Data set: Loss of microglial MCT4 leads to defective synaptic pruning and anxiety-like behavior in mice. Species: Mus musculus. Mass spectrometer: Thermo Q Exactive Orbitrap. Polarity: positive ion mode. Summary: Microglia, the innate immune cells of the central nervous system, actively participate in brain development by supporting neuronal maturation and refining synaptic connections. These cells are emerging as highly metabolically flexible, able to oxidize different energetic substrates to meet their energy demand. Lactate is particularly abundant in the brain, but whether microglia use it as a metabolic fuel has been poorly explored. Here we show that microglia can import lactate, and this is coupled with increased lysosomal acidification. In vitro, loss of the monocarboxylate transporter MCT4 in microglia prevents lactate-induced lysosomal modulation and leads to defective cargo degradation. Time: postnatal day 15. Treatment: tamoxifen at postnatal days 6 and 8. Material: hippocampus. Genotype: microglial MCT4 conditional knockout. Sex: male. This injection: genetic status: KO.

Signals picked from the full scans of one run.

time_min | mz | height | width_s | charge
4.59 | 141.051 | 3.0e4 | 5 | -
4.60 | 124.039 | 4.7e4 | 2 | -
4.60 | 213.979 | 3.0e4 | 4 | -
4.60 | 199.076 | 2.7e4 | 6 | -
4.61 | 104.107 | 5.4e4 | 6 | -
4.61 | 82.019 | 5.2e4 | 3 | -
4.61 | 141.965 | 4.8e4 | 2 | -
4.61 | 275.960 | 3.4e4 | 6 | -
4.61 | 140.991 | 2.7e4 | 5 | -
4.62 | 323.888 | 4.2e4 | 7 | -
4.62 | 350.058 | 3.9e4 | 14 | -
4.62 | 143.107 | 3.7e4 | 16 | -
4.62 | 128.971 | 3.5e4 | 4 | -
4.62 | 165.983 | 3.3e4 | 2 | -
4.62 | 143.963 | 3.0e4 | 8 | -
4.62 | 226.016 | 2.6e4 | 3 | -
4.62 | 138.055 | 3.9e4 | 11 | -
4.62 | 80.016 | 3.7e4 | 7 | -
4.62 | 184.969 | 3.6e4 | 16 | -
4.62 | 72.045 | 3.4e4 | 18 | -
4.62 | 187.133 | 2.4e4 | 3 | -
4.63 | 170.958 | 5.0e4 | 12 | -
4.63 | 141.954 | 4.4e4 | 4 | -
4.63 | 113.529 | 3.7e4 | 5 | -
4.63 | 100.030 | 3.5e4 | 7 | -
4.63 | 81.518 | 3.3e4 | 2 | -
4.63 | 97.008 | 2.9e4 | 6 | -
4.63 | 69.070 | 2.4e4 | 3 | -
4.63 | 90.009 | 1.9e5 | 5 | -
4.63 | 129.066 | 3.2e4 | 4 | -
4.63 | 113.036 | 3.1e4 | 3 | -
4.63 | 153.033 | 2.7e4 | 3 | -
4.63 | 115.050 | 2.6e4 | 4 | -
4.63 | 91.529 | 2.6e4 | 3 | -
4.64 | 87.092 | 6.1e4 | 13 | -
4.64 | 199.169 | 3.1e4 | 14 | -
4.64 | 128.046 | 2.6e4 | 4 | -
4.65 | 391.284 | 3.2e4 | 5 | -
4.65 | 191.935 | 2.7e4 | 6 | -
4.66 | 141.953 | 6.0e4 | 20 | -
4.66 | 314.850 | 4.4e4 | 17 | -
4.66 | 131.979 | 4.0e4 | 1 | -
4.66 | 173.078 | 3.7e4 | 5 | -
4.66 | 131.969 | 3.5e4 | 2 | -
4.66 | 157.123 | 3.3e4 | 6 | -
4.66 | 199.133 | 2.8e4 | 5 | -
4.66 | 125.038 | 2.7e4 | 3 | -
4.66 | 116.107 | 2.5e4 | 2 | -
4.66 | 90.020 | 5.0e4 | 22 | -
4.66 | 159.976 | 3.1e4 | 2 | -
4.67 | 124.087 | 3.4e4 | 9 | -
4.67 | 151.076 | 3.2e4 | 22 | -
4.68 | 80.016 | 2.9e4 | 3 | -
4.69 | 151.112 | 2.7e4 | 5 | -
4.69 | 90.008 | 1.5e5 | 2 | -
4.69 | 121.027 | 3.9e4 | 8 | -
4.69 | 132.066 | 3.6e4 | 12 | -
4.69 | 184.485 | 3.3e4 | 4 | -
4.69 | 159.976 | 3.0e4 | 3 | -
4.69 | 91.529 | 2.9e4 | 1 | -
4.69 | 257.968 | 2.9e4 | 6 | -
4.69 | 89.071 | 2.9e4 | 4 | -
4.69 | 136.022 | 2.6e4 | 3 | -
4.69 | 120.966 | 2.5e4 | 1 | -
4.69 | 135.117 | 2.5e4 | 4 | -
4.69 | 159.102 | 2.5e4 | 3 | -
4.69 | 112.076 | 2.4e4 | 2 | -
4.70 | 109.516 | 3.3e4 | 9 | -
4.70 | 174.977 | 3.2e4 | 13 | -
4.70 | 100.529 | 2.8e4 | 5 | -
4.70 | 211.170 | 2.7e4 | 8 | -
4.70 | 182.977 | 8.1e4 | 5 | -
4.70 | 82.014 | 2.8e4 | 5 | -
4.70 | 78.500 | 2.7e4 | 4 | -
4.71 | 98.509 | 1.1e5 | 8 | -
4.71 | 124.039 | 4.9e4 | 4 | -
4.71 | 79.517 | 3.6e4 | 20 | -
4.71 | 82.019 | 3.6e4 | 2 | -
4.71 | 127.112 | 2.8e4 | 2 | -
4.71 | 158.154 | 2.2e4 | 3 | -
4.72 | 131.979 | 4.0e4 | 3 | -
4.72 | 183.982 | 4.0e4 | 6 | -
4.72 | 130.982 | 3.5e4 | 14 | -
4.72 | 154.999 | 3.4e4 | 8 | -
4.72 | 220.891 | 3.3e4 | 6 | -
4.72 | 129.959 | 3.3e4 | 2 | -
4.72 | 142.991 | 3.0e4 | 6 | -
4.72 | 142.027 | 2.8e4 | 4 | -
4.72 | 98.071 | 2.6e4 | 5 | -
4.73 | 131.997 | 4.2e4 | 26 | -
4.73 | 94.547 | 2.3e4 | 3 | -
4.73 | 182.977 | 9.5e4 | 11 | -
4.73 | 314.850 | 4.0e4 | 4 | -
4.73 | 125.972 | 3.7e4 | 11 | -
4.73 | 355.876 | 2.9e4 | 2 | -
4.73 | 99.516 | 2.9e4 | 5 | -
4.73 | 130.492 | 2.7e4 | 4 | -
4.74 | 190.988 | 3.3e4 | 5 | -
4.74 | 153.033 | 3.5e4 | 5 | -
4.75 | 189.980 | 2.6e4 | 6 | -
4.75 | 119.957 | 2.3e4 | 4 | -
4.75 | 151.983 | 3.6e4 | 15 | -
4.75 | 131.979 | 3.4e4 | 2 | -
4.75 | 195.102 | 2.5e4 | 4 | -
4.76 | 154.984 | 8.5e4 | 8 | -
4.76 | 124.039 | 5.3e4 | 11 | -
4.76 | 153.128 | 4.4e4 | 30 | -
4.76 | 191.935 | 3.6e4 | 9 | -
4.76 | 115.050 | 3.3e4 | 4 | -
4.76 | 91.528 | 3.2e4 | 5 | -
4.76 | 113.036 | 2.9e4 | 3 | -
4.76 | 100.030 | 2.8e4 | 2 | -
4.76 | 118.050 | 2.5e4 | 3 | -
4.77 | 143.107 | 2.6e4 | 4 | -
4.77 | 213.185 | 3.1e4 | 8 | -
4.78 | 137.000 | 2.5e4 | 5 | -
4.78 | 154.984 | 1.0e5 | 5 | -
4.78 | 197.154 | 4.4e4 | 16 | -
4.78 | 112.520 | 4.3e4 | 10 | -
4.78 | 163.965 | 4.1e4 | 13 | -
4.78 | 83.086 | 4.1e4 | 26 | -
4.78 | 80.016 | 3.5e4 | 9 | -
4.78 | 213.979 | 3.2e4 | 2 | -
4.79 | 98.509 | 1.3e5 | 13 | -
4.79 | 77.001 | 4.2e4 | 17 | -
4.79 | 69.070 | 3.0e4 | 5 | -
4.79 | 89.071 | 2.8e4 | 9 | -
4.79 | 99.528 | 2.8e4 | 3 | -
4.79 | 186.118 | 2.4e4 | 7 | -
4.79 | 101.012 | 2.4e4 | 3 | -
4.79 | 116.966 | 3.7e4 | 26 | -
4.79 | 227.128 | 3.1e4 | 2 | -
4.79 | 269.247 | 3.0e4 | 5 | -
4.79 | 206.939 | 2.9e4 | 11 | -
4.79 | 119.086 | 2.8e4 | 2 | -
4.79 | 159.976 | 2.5e4 | 3 | -
4.80 | 133.975 | 8.6e4 | 2 | -
4.80 | 228.232 | 2.6e4 | 6 | -
4.81 | 161.974 | 3.3e4 | 19 | -
4.81 | 137.096 | 4.5e4 | 7 | -
4.81 | 169.998 | 3.5e4 | 3 | -
4.82 | 154.984 | 1.0e5 | 5 | -
4.82 | 131.969 | 4.6e4 | 22 | -
4.82 | 73.532 | 4.1e4 | 19 | -
4.82 | 106.029 | 3.8e4 | 2 | -
4.82 | 82.019 | 3.2e4 | 3 | -
4.82 | 188.458 | 3.1e4 | 6 | -
4.82 | 140.952 | 3.0e4 | 6 | -
4.82 | 122.097 | 2.8e4 | 2 | -
4.82 | 112.956 | 3.7e4 | 3 | -
4.82 | 106.963 | 3.4e4 | 19 | -
4.82 | 128.971 | 3.2e4 | 5 | -
4.82 | 121.027 | 3.2e4 | 3 | -
4.82 | 282.905 | 3.0e4 | 4 | -
4.82 | 165.983 | 2.7e4 | 2 | -
4.82 | 129.959 | 2.4e4 | 4 | -
4.83 | 154.985 | 8.8e4 | 1 | -
4.83 | 141.953 | 6.0e4 | 7 | -
4.83 | 225.996 | 4.0e4 | 4 | -
4.83 | 236.957 | 3.7e4 | 15 | -
4.83 | 260.924 | 3.3e4 | 8 | -
4.83 | 100.030 | 3.3e4 | 8 | -
4.83 | 170.961 | 3.3e4 | 5 | -
4.83 | 190.988 | 3.0e4 | 3 | -
4.83 | 116.107 | 2.8e4 | 3 | -
4.83 | 131.012 | 2.4e4 | 2 | -
4.83 | 190.979 | 2.3e4 | 2 | -
4.83 | 155.071 | 4.0e4 | 32 | -
4.83 | 185.154 | 3.5e4 | 3 | -
4.84 | 141.051 | 3.3e4 | 8 | -
4.84 | 86.007 | 3.1e4 | 2 | -
4.85 | 113.036 | 3.6e4 | 3 | -
4.85 | 195.122 | 3.5e4 | 4 | -
4.85 | 138.055 | 3.3e4 | 1 | -
4.86 | 98.961 | 3.8e4 | 13 | -
4.86 | 131.979 | 5.6e4 | 4 | -
4.86 | 131.970 | 4.8e4 | 8 | -
4.86 | 141.965 | 4.8e4 | 2 | -
4.86 | 127.112 | 4.0e4 | 9 | -
4.86 | 183.982 | 3.4e4 | 6 | -
4.86 | 128.046 | 3.1e4 | 6 | -
4.86 | 197.154 | 2.9e4 | 4 | -
4.86 | 130.982 | 2.8e4 | 3 | -
4.87 | 133.975 | 9.0e4 | 2 | -
4.87 | 135.992 | 3.8e4 | 12 | -
4.87 | 181.084 | 3.7e4 | 18 | -
4.87 | 382.837 | 3.5e4 | 2 | -
4.87 | 189.980 | 3.4e4 | 6 | -
4.87 | 98.523 | 3.3e4 | 4 | -
4.87 | 125.972 | 2.9e4 | 6 | -
4.87 | 141.979 | 2.4e4 | 4 | -
4.87 | 110.016 | 1.0e5 | 16 | -
4.87 | 182.977 | 9.7e4 | 11 | -
4.87 | 87.092 | 4.3e4 | 5 | -
4.87 | 112.510 | 4.2e4 | 12 | -
4.87 | 187.134 | 3.3e4 | 3 | -
4.87 | 286.855 | 3.3e4 | 3 | -
4.87 | 124.087 | 3.0e4 | 5 | -
4.87 | 174.999 | 2.7e4 | 1 | -
4.87 | 98.518 | 2.7e4 | 2 | -
